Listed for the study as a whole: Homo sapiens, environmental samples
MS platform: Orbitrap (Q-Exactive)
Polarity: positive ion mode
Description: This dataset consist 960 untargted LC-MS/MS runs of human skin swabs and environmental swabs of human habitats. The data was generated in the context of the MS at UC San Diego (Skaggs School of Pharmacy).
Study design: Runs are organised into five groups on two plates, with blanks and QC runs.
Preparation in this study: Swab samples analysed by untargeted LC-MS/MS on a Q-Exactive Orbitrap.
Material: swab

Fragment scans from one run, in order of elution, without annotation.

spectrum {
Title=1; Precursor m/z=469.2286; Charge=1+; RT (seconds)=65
139.040   3
188.073   8
221.015   2
239.757   2
243.086   2
261.055   11
265.009   2
267.024   12
279.067   2
281.112   2
298.327   9
356.133   3
453.151   4
469.226   100
}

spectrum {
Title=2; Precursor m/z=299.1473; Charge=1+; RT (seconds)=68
83.051   3
84.082   5
87.045   11
89.061   3
99.045   4
100.077   3
109.066   3
114.093   25
133.087   4
136.063   17
178.093   3
198.152   3
241.107   5
265.008   4
266.012   4
277.063   3
281.140   4
299.146   100
}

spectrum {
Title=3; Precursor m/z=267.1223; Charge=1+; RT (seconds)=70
93.071   2
95.050   2
95.087   2
97.066   2
99.045   2
107.087   2
109.066   3
113.965   2
120.082   11
123.082   3
136.064   2
166.086   16
209.082   5
221.131   2
241.041   2
244.888   2
262.972   5
267.125   100
}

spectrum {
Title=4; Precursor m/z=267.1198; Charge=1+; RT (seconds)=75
81.071   40
91.055   28
95.087   33
99.045   70
107.087   59
121.066   39
123.045   36
123.082   100
125.061   35
191.109   30
199.030   37
209.016   74
209.082   93
227.025   32
244.889   35
245.015   90
249.151   31
251.131   66
}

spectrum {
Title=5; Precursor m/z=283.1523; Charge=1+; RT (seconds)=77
89.060   22
99.046   3
121.030   2
123.082   2
133.086   17
151.098   2
177.114   5
215.062   4
225.113   4
239.127   2
239.149   37
240.155   2
265.145   2
283.156   100
}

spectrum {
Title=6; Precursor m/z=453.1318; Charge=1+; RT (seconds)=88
85.030   9
97.030   5
123.044   43
139.041   100
140.044   7
147.046   12
151.041   5
165.057   17
273.080   5
291.086   21
292.094   5
}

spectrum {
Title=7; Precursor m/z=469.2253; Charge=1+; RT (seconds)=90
123.046   11
139.039   18
147.045   2
165.055   4
291.085   15
292.092   2
406.019   1
469.225   100
}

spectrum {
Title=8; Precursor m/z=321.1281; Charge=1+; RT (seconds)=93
89.061   6
95.087   5
97.030   5
99.045   5
121.066   5
123.045   6
123.082   4
139.041   12
151.098   6
165.093   6
183.103   5
213.080   5
233.073   5
241.145   5
277.100   8
280.178   5
303.141   100
304.150   19
}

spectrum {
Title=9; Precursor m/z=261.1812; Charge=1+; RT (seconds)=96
115.088   25
120.083   16
142.125   100
143.128   9
188.074   7
}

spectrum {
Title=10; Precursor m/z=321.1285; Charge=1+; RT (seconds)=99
86.061   5
86.098   6
95.050   6
97.030   6
99.045   10
109.066   6
139.041   21
181.052   14
193.141   6
207.091   5
223.134   5
225.010   6
227.088   5
241.146   12
277.101   7
303.141   100
304.151   23
305.142   6
}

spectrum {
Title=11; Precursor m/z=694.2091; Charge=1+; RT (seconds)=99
123.045   5
139.039   100
140.044   7
163.041   9
179.037   8
245.048   6
259.064   10
271.064   6
283.060   30
287.054   22
299.055   14
301.070   17
421.090   18
422.102   6
439.103   17
591.161   9
}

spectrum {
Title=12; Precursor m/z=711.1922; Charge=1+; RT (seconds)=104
123.046   34
127.041   100
135.046   22
139.041   72
151.041   16
163.041   46
165.057   10
247.064   43
259.065   14
271.065   30
275.060   23
283.060   16
287.055   34
289.070   24
291.091   38
301.076   16
409.091   34
427.102   13
}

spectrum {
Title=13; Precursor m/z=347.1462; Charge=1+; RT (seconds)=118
211.075   100
212.079   19
225.091   13
251.106   12
253.086   19
257.096   7
269.117   5
275.106   15
293.117   6
311.127   8
}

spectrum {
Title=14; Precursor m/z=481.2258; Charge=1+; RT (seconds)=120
85.030   1
86.097   1
120.082   1
135.046   1
135.057   3
137.061   1
149.062   3
151.039   5
177.055   16
178.060   2
241.089   1
273.116   2
301.107   4
449.209   2
481.225   100
}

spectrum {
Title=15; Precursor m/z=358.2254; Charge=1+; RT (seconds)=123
77.006   10
89.060   7
95.016   31
121.032   4
145.068   26
147.047   22
179.107   4
189.094   100
190.096   15
197.117   11
277.146   48
278.149   12
295.157   14
}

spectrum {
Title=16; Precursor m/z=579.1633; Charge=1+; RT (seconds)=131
89.061   4
123.046   12
127.041   5
139.041   5
163.039   6
181.052   7
205.049   3
237.077   4
247.064   4
250.082   3
271.064   3
275.059   3
287.054   8
315.138   12
365.091   3
409.093   8
415.150   8
579.168   100
}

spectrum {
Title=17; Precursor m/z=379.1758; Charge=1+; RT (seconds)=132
187.108   1
361.165   18
362.167   4
379.175   100
}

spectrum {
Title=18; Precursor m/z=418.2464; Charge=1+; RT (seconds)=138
77.006   29
95.016   60
121.032   8
145.068   58
146.070   5
147.047   100
148.049   9
165.058   8
167.070   5
189.094   28
191.073   16
235.099   9
315.086   5
330.109   8
365.199   15
366.201   4
}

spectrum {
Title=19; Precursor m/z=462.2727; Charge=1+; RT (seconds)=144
77.006   24
95.016   41
121.032   6
145.068   26
147.047   100
148.049   8
165.058   6
189.094   11
191.073   22
235.099   5
409.225   6
}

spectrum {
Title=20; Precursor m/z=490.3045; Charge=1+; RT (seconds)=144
77.006   12
95.016   39
121.032   8
145.068   24
147.047   100
148.049   9
165.058   11
181.050   4
189.094   12
191.073   30
235.099   6
409.225   12
410.228   4
}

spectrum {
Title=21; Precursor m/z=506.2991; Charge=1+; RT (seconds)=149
77.006   24
95.016   38
121.032   6
145.068   20
147.047   100
148.049   8
165.058   5
189.094   9
191.073   24
235.099   6
453.251   4
}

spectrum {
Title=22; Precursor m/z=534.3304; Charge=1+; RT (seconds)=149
77.006   14
95.016   42
121.032   9
145.068   20
147.047   100
148.049   9
165.058   10
189.094   11
191.073   28
211.169   4
235.099   8
453.251   8
534.330   4
}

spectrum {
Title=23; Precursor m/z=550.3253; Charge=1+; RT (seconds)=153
77.006   26
95.016   45
121.032   6
145.068   22
147.047   100
148.049   8
165.058   6
189.094   10
191.073   25
235.099   9
}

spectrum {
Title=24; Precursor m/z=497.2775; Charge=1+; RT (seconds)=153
77.006   28
95.016   100
96.015   5
121.032   14
145.068   25
147.047   99
148.049   8
165.058   10
181.049   12
189.094   10
191.073   16
}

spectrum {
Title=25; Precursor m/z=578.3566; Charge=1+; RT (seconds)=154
77.006   14
95.016   48
121.032   9
145.068   23
147.047   100
148.048   8
165.058   11
167.070   11
181.050   4
189.094   11
191.073   31
235.099   12
497.277   6
578.357   5
}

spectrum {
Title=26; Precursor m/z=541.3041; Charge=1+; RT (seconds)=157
77.006   31
95.016   99
121.032   12
131.049   6
133.065   25
137.060   100
138.063   5
145.068   24
147.047   94
148.049   8
151.075   9
163.075   55
165.058   11
189.093   12
191.073   19
203.107   7
295.133   19
327.159   29
}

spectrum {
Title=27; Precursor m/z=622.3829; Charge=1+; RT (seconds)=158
77.006   16
89.060   5
95.016   54
121.032   10
145.068   25
147.047   100
148.049   8
165.058   11
189.094   12
191.073   33
235.099   11
541.304   5
622.383   5
}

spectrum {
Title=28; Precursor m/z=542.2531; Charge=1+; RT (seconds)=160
77.006   8
95.016   34
131.049   6
133.065   25
137.060   100
138.063   10
145.067   8
147.047   32
151.039   14
151.075   9
163.075   53
164.079   7
189.092   6
191.073   6
203.106   7
295.133   21
327.159   30
328.162   8
}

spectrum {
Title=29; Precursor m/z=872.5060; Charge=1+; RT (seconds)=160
81.035   21
87.046   26
89.061   92
109.030   100
125.062   21
133.088   52
153.057   76
197.084   16
241.111   27
285.138   18
329.166   15
347.170   15
391.196   26
435.222   38
479.248   40
523.275   35
567.301   22
611.327   13
}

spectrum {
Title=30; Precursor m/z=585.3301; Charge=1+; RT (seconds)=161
77.006   25
89.060   5
95.016   100
96.015   5
121.032   13
145.068   23
147.047   99
148.048   9
165.058   12
189.094   7
191.073   21
}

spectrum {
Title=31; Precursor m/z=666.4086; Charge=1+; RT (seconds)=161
77.006   14
89.060   6
95.016   56
121.032   11
145.068   23
147.047   100
148.049   8
165.058   12
189.094   12
191.073   32
235.099   11
666.408   5
}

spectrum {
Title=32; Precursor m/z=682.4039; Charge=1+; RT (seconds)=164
77.006   23
89.060   7
95.016   54
121.032   7
145.068   21
147.047   100
148.049   8
165.058   8
189.094   9
191.073   28
235.099   10
}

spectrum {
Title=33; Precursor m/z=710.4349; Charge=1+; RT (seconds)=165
77.006   14
89.060   7
95.016   59
117.091   4
121.032   11
145.068   22
147.047   100
148.049   8
165.058   12
189.094   12
191.073   33
192.076   4
235.099   13
710.436   5
}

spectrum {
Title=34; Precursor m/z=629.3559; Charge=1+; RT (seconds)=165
77.006   27
89.060   5
95.016   95
96.015   5
121.032   13
145.068   21
147.047   100
148.048   7
165.058   10
189.094   7
191.073   22
}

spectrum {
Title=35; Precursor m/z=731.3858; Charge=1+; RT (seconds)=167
713.374   4
714.377   2
731.385   100
}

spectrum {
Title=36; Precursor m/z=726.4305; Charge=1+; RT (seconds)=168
77.006   19
89.060   8
95.016   59
121.032   10
145.068   20
147.047   100
148.049   8
165.058   10
189.094   9
191.073   30
235.099   9
}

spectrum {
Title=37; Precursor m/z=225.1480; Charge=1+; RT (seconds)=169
93.070   13
95.086   13
99.044   38
107.086   17
109.065   14
109.101   20
121.101   17
123.081   22
125.096   17
133.101   15
137.096   30
149.096   24
151.112   13
167.107   25
189.127   17
207.138   100
208.141   16
225.146   61
}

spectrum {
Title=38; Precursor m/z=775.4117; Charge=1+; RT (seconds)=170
757.400   4
758.407   2
759.404   1
775.411   100
}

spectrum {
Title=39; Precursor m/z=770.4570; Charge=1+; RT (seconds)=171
77.006   17
89.060   10
95.016   62
117.091   4
121.032   10
133.086   4
145.068   19
147.047   100
148.049   7
165.058   10
189.094   9
191.073   31
235.099   10
}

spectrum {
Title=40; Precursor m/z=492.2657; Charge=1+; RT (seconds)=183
77.006   19
89.060   8
95.016   60
121.032   9
145.068   56
146.070   5
147.047   100
148.049   8
165.058   11
169.035   6
189.094   29
191.073   19
195.050   19
221.066   5
235.099   10
279.138   10
297.148   12
365.199   18
}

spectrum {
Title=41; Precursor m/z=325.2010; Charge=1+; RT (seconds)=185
81.071   36
93.070   38
95.086   36
99.044   100
107.086   50
109.065   56
111.081   34
123.081   49
125.096   57
127.075   45
135.080   34
137.060   34
137.096   33
163.112   34
205.122   40
289.184   34
307.195   40
325.205   63
}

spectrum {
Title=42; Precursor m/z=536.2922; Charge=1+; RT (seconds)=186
77.006   14
89.060   7
95.016   44
121.032   9
145.068   24
147.047   100
148.049   8
165.058   9
169.035   7
189.094   11
191.073   26
195.050   26
221.066   6
235.099   4
409.225   7
}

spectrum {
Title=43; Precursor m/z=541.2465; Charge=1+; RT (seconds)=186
89.061   1
95.051   1
109.066   1
121.066   1
133.087   1
137.060   2
147.049   1
149.024   1
163.077   1
167.072   1
181.050   2
184.073   1
257.048   1
409.091   2
410.104   1
449.217   2
450.229   1
541.247   100
}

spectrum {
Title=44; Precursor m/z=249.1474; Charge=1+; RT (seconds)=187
85.066   17
93.070   19
95.050   13
99.045   19
107.086   17
109.065   26
119.086   15
121.101   14
123.082   15
131.087   18
133.101   18
145.101   22
147.117   14
175.114   14
189.127   16
191.107   16
231.142   14
249.150   100
}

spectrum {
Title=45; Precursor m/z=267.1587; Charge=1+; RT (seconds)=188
81.070   25
95.050   25
95.086   29
99.044   40
105.034   35
107.086   25
109.065   30
123.081   33
123.117   33
151.075   58
152.083   52
166.062   40
179.106   26
183.102   29
191.107   26
209.117   32
249.148   31
267.161   100
}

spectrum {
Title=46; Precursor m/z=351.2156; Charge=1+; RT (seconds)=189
93.070   4
95.051   4
95.086   4
99.045   8
107.086   5
109.065   6
111.081   4
119.086   4
123.081   5
125.096   5
135.081   4
145.101   4
149.098   4
153.093   5
165.091   4
293.178   6
333.211   5
351.220   100
}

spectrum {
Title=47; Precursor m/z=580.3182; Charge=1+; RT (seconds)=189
77.006   14
89.060   9
95.016   44
121.032   8
123.117   5
145.068   19
147.047   100
148.049   8
165.058   10
169.035   9
189.094   10
191.073   29
195.050   36
196.051   5
221.066   8
235.099   8
453.251   5
}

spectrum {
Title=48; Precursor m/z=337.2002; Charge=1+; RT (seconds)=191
81.071   4
93.070   5
95.050   6
95.086   5
99.044   7
107.086   7
109.066   7
111.081   6
119.086   5
121.101   4
123.081   7
125.096   6
135.081   6
137.096   4
149.096   6
153.091   6
319.194   5
337.198   100
}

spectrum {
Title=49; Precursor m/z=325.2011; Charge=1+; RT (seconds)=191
81.070   35
93.070   49
95.050   40
95.086   37
97.066   39
99.044   77
107.086   47
109.065   58
121.065   36
123.081   55
125.096   51
135.080   35
137.060   100
137.096   38
163.075   73
181.049   41
251.162   54
325.204   86
}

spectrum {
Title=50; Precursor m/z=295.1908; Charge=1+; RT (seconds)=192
93.070   66
95.086   68
99.044   76
107.086   66
109.066   100
111.081   86
123.080   58
125.060   69
125.096   98
127.076   59
127.112   59
133.065   86
135.080   72
153.091   71
167.107   69
209.117   70
237.092   67
295.194   66
}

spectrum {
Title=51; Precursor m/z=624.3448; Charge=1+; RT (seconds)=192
77.006   16
89.060   13
95.016   48
121.032   10
133.086   5
145.068   20
147.047   100
148.049   8
165.058   10
169.035   10
189.094   11
191.073   31
193.071   4
195.050   43
196.051   6
221.066   10
235.099   11
497.277   5
}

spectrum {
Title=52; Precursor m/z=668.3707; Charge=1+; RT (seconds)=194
77.006   12
89.060   16
95.016   49
121.032   9
133.086   7
145.068   20
147.047   100
148.049   8
165.058   11
169.035   12
189.094   11
191.073   32
193.071   5
195.050   52
196.051   7
221.066   11
235.099   11
265.092   5
}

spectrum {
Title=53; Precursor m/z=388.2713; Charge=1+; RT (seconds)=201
81.071   50
93.070   52
95.050   56
95.086   51
99.044   96
107.086   71
109.065   51
123.081   61
125.096   100
137.060   87
143.107   77
163.112   54
167.070   86
177.055   55
181.050   98
209.081   58
291.196   79
307.191   59
}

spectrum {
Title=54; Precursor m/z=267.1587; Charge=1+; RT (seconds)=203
81.070   46
85.065   52
93.070   52
95.086   56
97.065   42
99.046   80
107.086   59
109.065   58
121.101   53
123.081   50
145.101   43
173.096   42
191.106   56
205.122   42
209.117   58
231.138   43
249.148   69
267.157   100
}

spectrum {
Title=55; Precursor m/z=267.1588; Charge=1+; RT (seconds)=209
81.070   64
85.065   50
93.070   61
95.086   63
97.065   54
99.044   78
107.086   74
109.065   62
111.081   46
121.103   69
123.081   48
145.101   52
149.096   47
181.122   63
209.120   56
231.138   54
249.148   59
267.162   100
}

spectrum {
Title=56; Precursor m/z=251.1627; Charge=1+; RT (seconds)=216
81.070   6
85.065   12
93.070   24
95.087   5
99.044   7
105.070   8
107.086   9
109.065   8
111.081   6
123.081   14
125.096   14
133.101   22
147.117   6
151.112   16
169.122   13
175.112   11
233.153   11
251.162   100
}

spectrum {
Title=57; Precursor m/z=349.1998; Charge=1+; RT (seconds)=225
93.070   4
95.086   4
99.044   8
107.086   4
109.065   5
111.081   3
123.082   4
125.096   8
133.063   3
149.098   3
163.074   4
175.073   4
183.102   4
233.118   3
293.174   4
315.201   3
333.205   7
349.198   100
}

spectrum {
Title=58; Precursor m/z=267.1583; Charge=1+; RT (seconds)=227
81.070   18
93.070   17
95.086   17
99.044   18
99.082   11
105.070   13
107.086   16
109.066   13
111.081   11
121.101   15
123.082   14
133.103   12
149.096   12
165.130   12
167.107   12
209.117   27
249.152   21
267.156   100
}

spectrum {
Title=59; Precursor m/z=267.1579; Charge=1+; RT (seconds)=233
81.070   10
85.065   9
93.071   10
95.086   13
97.065   9
99.046   11
107.086   12
109.101   8
111.081   7
119.086   8
121.103   9
123.082   8
125.096   10
147.117   7
191.109   7
209.117   14
249.148   9
267.156   100
}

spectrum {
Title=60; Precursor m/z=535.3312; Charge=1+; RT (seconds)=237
95.049   3
107.086   5
109.065   3
109.101   3
123.080   3
125.096   7
137.060   6
149.096   4
167.070   3
227.127   7
251.125   4
309.165   7
335.183   5
373.186   4
419.241   6
477.285   6
517.321   5
535.328   100
}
